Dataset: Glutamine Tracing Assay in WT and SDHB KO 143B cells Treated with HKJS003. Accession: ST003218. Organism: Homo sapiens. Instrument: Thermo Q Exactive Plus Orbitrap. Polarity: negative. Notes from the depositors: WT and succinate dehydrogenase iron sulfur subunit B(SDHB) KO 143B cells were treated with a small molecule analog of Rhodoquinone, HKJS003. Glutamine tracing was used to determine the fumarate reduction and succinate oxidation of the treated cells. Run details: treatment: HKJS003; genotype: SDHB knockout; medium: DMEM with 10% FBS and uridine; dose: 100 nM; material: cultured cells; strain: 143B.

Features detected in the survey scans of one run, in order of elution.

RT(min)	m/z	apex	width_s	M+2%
0.11	108.019	1.7e5	6	-
0.13	136.051	3.1e5	7	-
0.28	100.984	1.7e5	7	-
0.30	76.003	6.0e4	4	-
0.30	200.093	5.9e4	22	-
0.35	136.051	1.6e5	10	-
0.38	76.969	3.5e5	7	-
0.38	101.023	1.9e5	10	-
0.40	129.091	3.2e5	6	-
0.43	184.062	6.5e4	22	-
0.47	135.067	6.3e4	16	-
0.50	76.969	3.5e5	6	-
0.57	129.091	3.5e5	12	-
0.57	136.051	2.2e5	15	-
0.57	146.054	5.8e4	6	-
0.57	214.073	5.7e4	20	-
0.60	115.075	3.2e5	15	-
0.62	93.033	4.7e5	19	-
0.62	76.969	3.4e5	10	-
0.62	101.023	1.9e5	22	-
0.69	225.089	8.3e4	3	-
0.69	164.046	6.4e4	44	-
0.69	156.056	5.6e4	18	-
0.72	129.091	3.3e5	20	-
0.77	183.067	5.7e4	10	-
0.79	76.969	3.5e5	16	-
0.79	325.168	5.4e4	66	-
0.82	157.086	1.4e5	7	-
0.86	93.033	4.5e5	12	-
0.86	91.029	4.0e5	6	-
0.86	82.028	3.0e5	16	-
0.86	108.038	6.0e4	13	-
0.94	136.050	2.1e5	9	-
0.94	93.008	1.6e5	9	-
0.94	94.003	1.1e5	4	-
0.94	138.030	7.2e4	6	-
0.94	190.073	5.8e4	19	-
0.96	115.075	3.5e5	19	-
0.99	93.033	4.6e5	7	-
0.99	243.899	1.1e5	89	-
0.99	143.915	5.7e4	10	-
1.04	76.969	3.7e5	13	-
1.08	94.003	5.6e4	7	-
1.11	91.029	3.9e5	15	-
1.11	136.051	1.6e5	12	-
1.11	76.003	8.1e4	9	-
1.13	120.056	3.1e5	7	-
1.13	111.019	2.0e5	41	-
1.13	225.089	5.5e4	7	-
1.16	93.033	4.7e5	7	-
1.16	129.091	3.4e5	10	-
1.26	244.897	5.5e4	78	-
1.28	93.033	4.4e5	16	-
1.28	91.029	3.0e5	7	-
1.28	134.035	2.0e5	9	-
1.33	76.969	3.5e5	13	-
1.33	209.949	8.2e4	86	-
1.38	136.050	1.9e5	6	-
1.40	129.091	3.3e5	18	-
1.40	76.003	7.9e4	6	-
1.40	119.024	7.9e4	57	-
1.40	94.003	6.8e4	6	-
1.40	117.018	6.0e4	50	-
1.47	76.969	4.0e5	100	-
1.50	91.029	3.1e5	7	-
1.50	85.028	2.0e5	82	-
1.57	93.033	4.5e5	9	-
1.67	82.028	3.1e5	29	-
1.67	228.089	5.8e4	6	-
1.67	237.089	5.6e4	5	-
1.69	91.029	5.1e5	9	-
1.69	131.035	4.3e5	26	-
1.69	134.035	3.3e5	23	-
1.69	157.051	3.2e5	13	-
1.69	136.051	2.6e5	12	-
1.69	159.067	2.1e5	13	-
1.69	122.035	1.9e5	26	-
1.69	124.050	1.8e5	26	-
1.69	162.066	1.6e5	19	-
1.69	144.056	1.6e5	13	-
1.69	189.078	1.3e5	12	-
1.69	108.019	1.3e5	19	-
1.69	198.078	1.2e5	12	-
1.69	173.082	1.2e5	13	-
1.69	172.062	1.2e5	25	-
1.69	93.008	1.2e5	19	-
1.69	213.089	1.1e5	12	-
1.69	146.035	1.0e5	26	-
1.69	173.046	1.0e5	47	-
1.69	96.055	9.9e4	18	-
1.69	202.073	9.8e4	12	-
1.69	187.062	9.6e4	12	-
1.69	160.051	9.1e4	10	-
1.69	116.024	8.8e4	13	-
1.69	134.071	8.7e4	13	-
1.69	133.040	8.3e4	10	-
1.69	165.077	7.7e4	13	-
1.69	161.082	7.5e4	12	-
1.69	158.046	7.5e4	25	-
1.69	152.046	7.5e4	12	-
1.69	184.062	7.1e4	10	-
1.69	164.046	7.1e4	32	-
1.69	216.089	7.0e4	26	-
1.69	210.078	6.9e4	12	-
1.69	190.073	6.6e4	12	-
1.69	200.094	6.6e4	12	-
1.69	110.043	6.3e4	10	-
1.69	212.094	6.2e4	12	-
1.69	120.019	6.1e4	13	-
1.69	174.078	6.1e4	7	-
1.69	183.067	6.0e4	22	-
1.69	135.030	6.0e4	12	-
1.69	191.057	5.9e4	25	-
1.69	156.056	5.9e4	9	-
1.72	94.003	7.8e4	9	-
1.72	135.067	6.1e4	34	-
1.84	93.033	4.7e5	58	-
1.87	865.505	4.0e5	7	-
1.87	793.503	3.0e5	7	-
1.87	795.519	2.1e5	7	-
1.87	817.504	1.6e5	7	-
1.87	769.504	1.4e5	7	-
1.87	791.489	1.3e5	9	-
1.87	719.489	1.3e5	9	-
1.87	797.534	1.2e5	7	-
1.87	841.504	1.1e5	7	-
1.87	751.531	7.4e4	6	-
1.87	325.168	7.1e4	7	-
1.87	743.489	6.0e4	6	-
1.87	843.518	5.5e4	6	-
1.87	332.174	2.0e5	10	-
1.89	745.504	3.4e5	9	-
1.89	771.519	2.5e5	9	-
1.89	339.183	5.5e4	10	-
1.89	465.305	3.8e5	6	5
1.89	325.167	1.0e5	6	-
1.89	486.342	6.5e4	10	-
1.89	311.154	5.4e4	5	-
1.91	760.516	3.5e5	9	30
1.91	788.549	3.4e5	9	43
1.91	786.531	3.4e5	7	-
1.91	489.278	3.1e5	9	-
1.91	273.128	3.0e5	10	-
1.91	834.530	2.8e5	7	-
1.91	836.545	2.2e5	7	-
1.91	417.211	1.9e5	7	-
1.91	857.520	1.8e5	9	-
1.91	707.525	1.6e5	9	-
1.91	833.520	1.5e5	9	-
1.91	425.258	1.1e5	9	-
1.91	721.505	1.0e5	10	-
1.91	321.211	9.7e4	10	-
1.91	812.547	9.5e4	6	-
1.91	810.532	9.5e4	9	-
1.91	353.216	8.7e4	11	-
1.91	832.515	8.1e4	6	-
1.91	911.566	7.1e4	6	-
1.91	808.516	7.0e4	6	-
1.91	416.761	6.4e4	4	-
1.91	881.520	5.9e4	6	-
1.92	337.206	2.1e5	9	-
1.92	307.195	2.0e5	8	-
1.92	365.343	1.8e5	7	-
1.92	323.190	1.7e5	7	-
1.92	337.185	7.8e4	13	-
1.92	325.204	6.0e4	9	-
1.92	439.274	5.9e4	9	-
1.94	764.525	3.6e5	9	-
1.94	746.513	3.3e5	12	-
1.94	861.551	3.0e5	9	-
1.94	766.539	2.4e5	7	-
1.94	397.227	2.2e5	9	-
1.94	327.191	1.9e5	10	-
1.94	381.232	1.8e5	7	-
1.94	441.253	1.5e5	7	-
1.94	393.769	1.3e5	9	-
1.94	379.753	1.3e5	6	-
1.94	720.496	1.3e5	10	-
1.94	738.510	1.2e5	6	-
1.94	325.168	1.1e5	6	-
1.94	859.535	1.1e5	7	-
1.94	328.184	1.0e5	7	-
1.94	390.269	1.0e5	6	-
1.94	758.499	9.9e4	9	-
1.94	183.010	9.5e4	16	-
1.94	351.221	9.0e4	8	-
1.94	395.247	8.3e4	9	-
1.94	367.358	8.0e4	9	-
1.94	417.769	6.7e4	6	-
1.94	469.284	5.5e4	7	-
1.94	279.164	5.1e5	7	6
1.94	353.201	4.3e5	7	11
1.94	311.296	1.6e5	10	-
1.94	485.279	7.9e4	9	-
1.94	411.242	7.1e4	10	-
1.94	418.279	5.5e4	10	-
1.96	313.165	4.4e5	11	-
1.96	722.515	4.2e5	14	16
1.96	388.253	2.9e5	8	-
1.96	742.541	2.3e5	24	-
